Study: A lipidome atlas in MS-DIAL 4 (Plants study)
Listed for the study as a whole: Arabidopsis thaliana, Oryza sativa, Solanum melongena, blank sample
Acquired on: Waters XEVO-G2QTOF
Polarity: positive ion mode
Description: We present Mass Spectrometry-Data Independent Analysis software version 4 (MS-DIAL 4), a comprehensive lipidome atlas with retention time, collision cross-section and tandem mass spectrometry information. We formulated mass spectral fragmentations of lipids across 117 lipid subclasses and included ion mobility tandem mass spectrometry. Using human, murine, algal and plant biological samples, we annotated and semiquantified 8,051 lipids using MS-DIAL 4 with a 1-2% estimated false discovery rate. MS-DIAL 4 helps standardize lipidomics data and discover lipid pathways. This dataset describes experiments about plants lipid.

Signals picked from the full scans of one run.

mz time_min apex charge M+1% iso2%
371.308 12.57 6.5e2 - - -
279.160 12.58 1.3e3 - - -
535.430 12.58 3.2e2 - - -
418.246 12.58 2.9e2 - - -
536.426 12.59 7.2e2 - - -
142.122 12.59 4.4e2 - - -
327.078 12.59 4.4e2 - - -
171.141 12.60 9.1e2 - - -
934.933 12.60 4.1e2 1 79 -
193.144 12.60 3.7e2 - - -
714.511 12.60 3.0e2 - - -
871.541 12.60 3.0e2 - - -
712.479 12.61 4.0e2 - - -
338.343 12.61 3.9e2 - - -
428.377 12.61 3.9e2 - - -
279.157 12.62 9.8e2 - - -
171.150 12.62 9.4e2 - - -
449.338 12.62 7.2e2 - - -
128.109 12.62 5.3e2 - - -
419.310 12.62 4.1e2 - - -
149.932 12.63 1.4e3 - - -
450.362 12.63 5.3e2 - - -
139.124 12.63 4.8e2 - - -
228.196 12.63 5.8e2 - - -
436.332 12.63 4.6e2 - - -
102.094 12.63 3.7e2 - - -
195.123 12.63 3.5e2 - - -
872.557 12.63 3.5e2 - - -
451.354 12.63 2.9e2 - - -
449.330 12.63 5.6e2 - - -
371.314 12.63 4.1e2 - - -
909.921 12.63 3.9e2 - - -
871.568 12.64 7.3e2 - - -
1077.006 12.64 4.6e2 - - -
536.441 12.64 4.1e2 - - -
401.209 12.64 3.4e2 - - -
125.109 12.64 4.6e2 - - -
157.136 12.64 4.2e2 - - -
209.079 12.65 3.3e2 - - -
167.036 12.65 7.0e2 - - -
241.204 12.65 5.7e2 - - -
142.124 12.65 3.7e2 - - -
327.075 12.65 2.9e2 - - -
712.506 12.66 4.1e2 - - -
131.037 12.66 3.2e2 - - -
872.571 12.66 5.5e2 - - -
419.313 12.66 5.0e2 - - -
450.348 12.67 4.6e2 - - -
536.422 12.67 3.5e2 - - -
1078.019 12.67 3.0e2 - - -
156.115 12.67 2.9e2 - - -
908.902 12.67 4.6e2 - - -
537.429 12.67 4.0e2 - - -
714.512 12.67 3.4e2 - - -
142.940 12.67 3.5e2 - - -
213.150 12.67 3.2e2 - - -
128.110 12.68 3.5e2 - - -
327.002 12.68 3.2e2 - - -
712.483 12.68 4.7e2 - - -
158.155 12.68 3.3e2 - - -
280.168 12.68 3.0e2 - - -
199.169 12.69 5.3e2 - - -
103.112 12.69 4.5e2 - - -
156.111 12.69 3.2e2 - - -
114.093 12.69 7.3e2 - - -
1076.975 12.69 3.1e2 - - -
135.101 12.69 2.7e2 - - -
149.025 12.70 1.4e3 - - -
187.119 12.70 6.2e2 - - -
195.123 12.70 5.1e2 - - -
449.334 12.70 3.6e2 - - -
118.088 12.70 5.6e2 - - -
427.386 12.71 5.9e2 - - -
234.057 12.71 3.6e2 - - -
413.264 12.71 9.7e2 - - -
450.354 12.71 5.6e2 - - -
436.341 12.71 4.5e2 - - -
872.556 12.71 2.8e2 - - -
715.502 12.72 2.7e2 - - -
419.316 12.72 4.5e2 - - -
199.180 12.72 3.5e2 - - -
156.139 12.73 3.4e2 - - -
452.312 12.73 4.3e2 - - -
198.163 12.73 3.9e2 - - -
139.042 12.73 3.2e2 - - -
279.160 12.74 7.9e2 - - -
114.092 12.74 4.9e2 - - -
182.192 12.74 2.9e2 - - -
116.107 12.74 2.7e2 - - -
188.959 12.74 1.5e3 - - -
195.121 12.74 5.2e2 - - -
142.941 12.74 3.5e2 - - -
712.502 12.74 3.4e2 - - -
173.081 12.74 2.8e2 - - -
171.135 12.75 5.2e2 - - -
125.109 12.75 4.3e2 - - -
151.097 12.75 6.4e2 - - -
717.439 12.75 2.7e2 - - -
129.069 12.76 4.0e2 - - -
251.190 12.76 6.2e2 1 18 -
199.001 12.77 3.5e2 - - -
195.130 12.77 5.0e2 - - -
199.165 12.77 3.2e2 - - -
690.491 12.78 4.7e2 - - -
872.570 12.78 3.1e2 - - -
128.107 12.78 3.0e2 - - -
139.047 12.78 3.7e2 - - -
156.114 12.78 3.5e2 - - -
167.033 12.78 5.4e2 - - -
102.092 12.78 4.0e2 - - -
436.346 12.78 2.9e2 - - -
183.149 12.79 2.9e2 - - -
234.060 12.79 3.4e2 - - -
129.104 12.80 9.2e2 - - -
251.187 12.80 6.0e2 - - -
114.095 12.80 4.4e2 - - -
142.941 12.81 6.1e2 - - -
128.110 12.81 4.3e2 - - -
279.156 12.81 6.0e2 - - -
164.921 12.81 3.4e2 - - -
710.478 12.81 3.3e2 - - -
139.051 12.81 3.0e2 - - -
173.080 12.81 2.9e2 - - -
371.315 12.82 2.8e2 - - -
140.999 12.82 2.7e2 - - -
251.182 12.82 5.7e2 - - -
157.132 12.82 2.9e2 - - -
391.282 12.83 2.4e3 - - -
151.101 12.83 4.3e2 - - -
691.513 12.83 3.4e2 - - -
107.968 12.83 3.2e2 - - -
279.160 12.83 6.4e2 - - -
114.092 12.83 5.9e2 - - -
171.152 12.84 8.0e2 - - -
243.020 12.84 3.2e2 - - -
171.136 12.84 4.6e2 - - -
158.154 12.84 3.2e2 - - -
151.097 12.85 4.7e2 - - -
198.998 12.85 3.1e2 - - -
225.197 12.86 5.0e2 - - -
713.489 12.86 4.5e2 - - -
714.511 12.86 5.3e2 - - -
190.957 12.87 1.1e3 - - -
241.207 12.87 5.1e2 - - -
691.513 12.87 4.5e2 - - -
690.496 12.89 5.0e2 - - -
756.549 12.89 2.8e2 - - -
241.203 12.90 2.9e2 - - -
251.184 12.90 5.3e2 - - -
215.024 12.90 3.3e2 - - -
712.488 12.91 9.3e2 - - -
151.100 12.91 4.4e2 - - -
1214.690 12.92 3.8e2 - - -
215.029 12.92 3.5e2 - - -
258.115 12.93 3.2e2 - - -
688.493 12.93 6.4e2 - - -
139.045 12.93 4.6e2 - - -
199.168 12.93 4.1e2 - - -
279.162 12.94 5.0e2 - - -
118.087 12.94 4.2e2 - - -
1214.905 12.94 7.9e2 - - -
199.000 12.94 6.7e2 - - -
205.078 12.94 4.5e2 - - -
167.013 12.94 3.1e2 - - -
200.057 12.95 4.9e2 - - -
107.070 12.95 4.5e2 - - -
184.986 12.95 3.1e2 - - -
198.162 12.95 2.8e2 - - -
690.491 12.96 5.8e2 - - -
151.096 12.96 4.1e2 - - -
1214.522 12.96 3.2e2 - - -
157.134 12.96 2.9e2 - - -
279.157 12.96 2.7e2 - - -
1214.708 12.97 4.0e2 - - -
140.003 12.98 4.1e2 - - -
200.026 12.98 3.4e2 - - -
190.958 12.98 1.3e3 - - -
690.507 12.98 4.1e2 - - -
200.057 12.98 5.4e2 - - -
205.074 12.99 3.2e2 - - -
171.150 13.00 1.0e3 - - -
1214.696 13.00 3.9e2 - - -
118.090 13.00 3.6e2 - - -
186.044 13.02 8.1e2 - - -
1060.098 13.02 3.8e2 - - -
234.052 13.02 3.0e2 - - -
200.060 13.03 6.2e2 - - -
1064.323 13.03 5.2e2 - - -
1214.510 13.03 3.4e2 - - -
219.090 13.03 2.8e2 - - -
181.032 13.03 3.0e2 - - -
758.565 13.04 4.9e2 - - -
149.021 13.04 3.8e2 - - -
167.013 13.04 3.8e2 - - -
279.152 13.05 5.7e2 - - -
690.489 13.05 3.4e2 - - -
391.277 13.06 9.9e2 - - -
125.982 13.06 5.2e2 - - -
151.098 13.06 4.3e2 - - -
128.103 13.06 2.9e2 - - -
1215.087 13.06 4.0e2 - - -
688.479 13.06 3.9e2 - - -
139.999 13.06 3.8e2 - - -
181.030 13.06 3.0e2 - - -
1064.074 13.07 3.9e2 - - -
125.987 13.07 2.8e2 - - -
228.193 13.07 3.3e2 - - -
391.291 13.08 6.1e2 - - -
764.538 13.08 7.7e2 - - -
714.505 13.08 4.0e2 - - -
769.489 13.08 2.8e2 - - -
144.986 13.09 3.8e2 - - -
195.122 13.09 2.8e2 - - -
149.939 13.09 3.7e2 - - -
200.999 13.10 4.5e2 - - -
199.000 13.10 6.4e2 - - -
764.522 13.11 6.8e2 1 78 -
792.558 13.11 4.1e2 - - -
780.547 13.12 5.5e2 - - -
171.145 13.12 4.6e2 - - -
770.493 13.12 3.5e2 - - -
200.058 13.12 3.2e2 - - -
139.042 13.12 6.5e2 - - -
715.500 13.12 3.8e2 - - -
954.630 13.12 3.1e2 - - -
1214.709 13.12 3.0e2 - - -
765.517 13.13 2.8e2 - - -
167.022 13.13 3.2e2 - - -
769.482 13.13 3.1e2 - - -
758.566 13.14 5.3e2 - - -
111.089 13.14 4.4e2 - - -
392.294 13.14 3.4e2 - - -
199.179 13.14 3.4e2 - - -
200.062 13.15 5.1e2 - - -
758.585 13.15 3.7e2 - - -
780.531 13.15 5.8e2 - - -
197.003 13.16 5.0e2 - - -
1060.350 13.16 3.7e2 - - -
782.559 13.16 5.5e2 - - -
151.098 13.17 3.0e2 - - -
184.990 13.17 4.6e2 - - -
125.987 13.17 3.6e2 - - -
234.055 13.17 2.8e2 - - -
182.986 13.19 3.1e2 - - -
1064.584 13.20 3.3e2 - - -
1064.336 13.20 5.3e2 - - -
155.974 13.20 3.8e2 - - -
199.180 13.20 3.0e2 - - -
129.105 13.21 5.2e2 - - -
111.093 13.21 3.5e2 - - -
782.574 13.21 3.9e2 - - -
215.026 13.21 3.4e2 - - -
765.541 13.22 4.7e2 - - -
182.983 13.23 4.3e2 - - -
196.999 13.24 4.7e2 - - -
127.079 13.24 4.7e2 - - -
200.060 13.25 3.0e2 - - -
764.534 13.25 5.2e2 - - -
190.958 13.26 1.7e3 - - -
1059.836 13.26 4.2e2 - - -
792.566 13.26 2.8e2 - - -
196.995 13.26 3.8e2 - - -
770.489 13.26 3.1e2 - - -
155.974 13.27 5.0e2 - - -
186.047 13.27 3.6e2 - - -
182.988 13.27 5.1e2 - - -
318.133 13.27 3.8e2 - - -
171.150 13.28 1.1e3 1 19 -
764.520 13.28 7.8e2 - - -
187.128 13.29 2.9e2 - - -
146.979 13.29 2.8e2 - - -
170.126 13.29 1.0e3 - - -
171.148 13.30 7.8e2 - - -
140.004 13.30 3.9e2 - - -
199.002 13.31 2.9e2 - - -
197.005 13.31 4.4e2 - - -
139.040 13.32 4.3e2 - - -
118.084 13.32 4.2e2 - - -
195.124 13.32 5.4e2 - - -
228.195 13.32 4.1e2 - - -
215.022 13.33 4.7e2 - - -
714.500 13.33 4.4e2 - - -
144.982 13.34 8.3e2 - - -
391.286 13.34 7.6e2 - - -
182.983 13.34 3.2e2 - - -
186.045 13.34 3.7e2 - - -
151.096 13.35 4.9e2 - - -
114.090 13.35 3.8e2 - - -
118.086 13.36 6.4e2 - - -
129.102 13.36 5.4e2 - - -
215.029 13.36 4.0e2 - - -
198.093 13.36 3.2e2 - - -
155.978 13.36 2.8e2 - - -
139.043 13.36 3.4e2 - - -
251.187 13.37 3.8e2 - - -
146.980 13.38 4.2e2 - - -
147.931 13.39 1.6e3 - - -
114.090 13.39 3.6e2 - - -
758.572 13.40 3.7e2 - - -
167.011 13.41 3.7e2 - - -
155.975 13.41 3.6e2 - - -
146.982 13.41 3.4e2 - - -
171.145 13.42 1.0e3 - - -
182.977 13.42 9.5e2 - - -
215.022 13.42 3.8e2 - - -
391.294 13.43 2.9e2 - - -
149.930 13.43 1.2e3 - - -
129.100 13.45 4.4e2 - - -
111.093 13.46 3.4e2 - - -
216.035 13.46 3.3e2 - - -
146.980 13.46 5.2e2 - - -
200.055 13.47 5.9e2 - - -
764.524 13.48 4.0e2 - - -
163.132 13.48 3.3e2 - - -
391.282 13.49 5.4e2 - - -
182.981 13.49 5.4e2 - - -
234.056 13.49 2.8e2 - - -
139.047 13.52 3.1e2 - - -
139.125 13.52 2.8e2 - - -
171.148 13.52 9.4e2 - - -
129.103 13.52 4.7e2 - - -
228.195 13.52 5.0e2 - - -
111.092 13.53 3.8e2 - - -
155.974 13.53 2.9e2 - - -
118.089 13.54 4.7e2 - - -
149.929 13.54 1.3e3 - - -
139.039 13.54 4.2e2 - - -
144.983 13.55 9.1e2 - - -
151.091 13.55 4.2e2 - - -
171.102 13.55 3.4e2 - - -
113.069 13.55 3.1e2 - - -
149.931 13.57 1.3e3 - - -
187.130 13.57 3.7e2 - - -
190.961 13.58 1.0e3 - - -
258.120 13.58 3.2e2 - - -
764.527 13.59 2.8e2 - - -
182.982 13.59 3.5e2 - - -
234.054 13.59 3.3e2 - - -
171.137 13.60 6.4e2 - - -
111.090 13.60 3.5e2 - - -
187.128 13.60 2.9e2 - - -
199.003 13.60 2.9e2 - - -
129.099 13.61 6.6e2 - - -
188.958 13.62 1.6e3 - - -
111.095 13.62 3.0e2 - - -
215.022 13.63 4.5e2 - - -
198.160 13.64 4.3e2 - - -
111.092 13.66 5.2e2 - - -
228.199 13.66 4.4e2 - - -
251.191 13.66 4.1e2 - - -
155.974 13.67 4.7e2 - - -
234.058 13.67 3.2e2 - - -
171.148 13.68 8.5e2 - - -
1060.104 13.68 2.8e2 - - -
170.133 13.69 6.4e2 - - -
182.986 13.69 4.3e2 - - -
215.023 13.69 3.9e2 - - -
151.092 13.70 3.0e2 - - -
139.043 13.70 3.9e2 - - -
146.982 13.71 3.3e2 - - -
391.284 13.71 4.7e2 - - -
215.021 13.71 4.0e2 - - -
171.146 13.73 1.2e3 - - -
118.085 13.73 5.6e2 - - -
234.057 13.74 4.3e2 - - -
188.961 13.75 1.0e3 - - -
113.072 13.75 3.2e2 - - -
228.198 13.75 3.2e2 - - -
171.148 13.78 9.9e2 - - -
146.980 13.78 4.6e2 - - -
182.987 13.79 5.9e2 - - -
258.115 13.79 3.0e2 - - -
188.957 13.79 1.2e3 - - -
187.129 13.79 3.5e2 - - -
1063.843 13.79 3.0e2 - - -
114.088 13.81 3.8e2 - - -
215.027 13.82 3.7e2 - - -
139.043 13.82 4.1e2 - - -
228.187 13.85 6.2e2 - - -
196.999 13.86 1.1e3 - - -
182.984 13.86 5.1e2 - - -
239.151 13.86 3.0e2 - - -
171.151 13.87 8.8e2 - - -
111.089 13.87 3.6e2 - - -
199.169 13.87 3.3e2 - - -
146.976 13.88 6.0e2 - - -
215.020 13.88 4.4e2 - - -
139.055 13.88 3.0e2 - - -
228.196 13.89 3.3e2 - - -
129.098 13.89 2.8e2 - - -
118.085 13.90 6.0e2 - - -
188.959 13.91 1.3e3 - - -
118.089 13.91 3.8e2 - - -
171.131 13.91 2.9e2 - - -
391.284 13.92 4.7e2 - - -
111.093 13.92 4.2e2 - - -
199.178 13.93 3.0e2 - - -
318.143 13.93 4.2e2 - - -
764.534 13.94 4.0e2 - - -
171.151 13.95 7.0e2 - - -
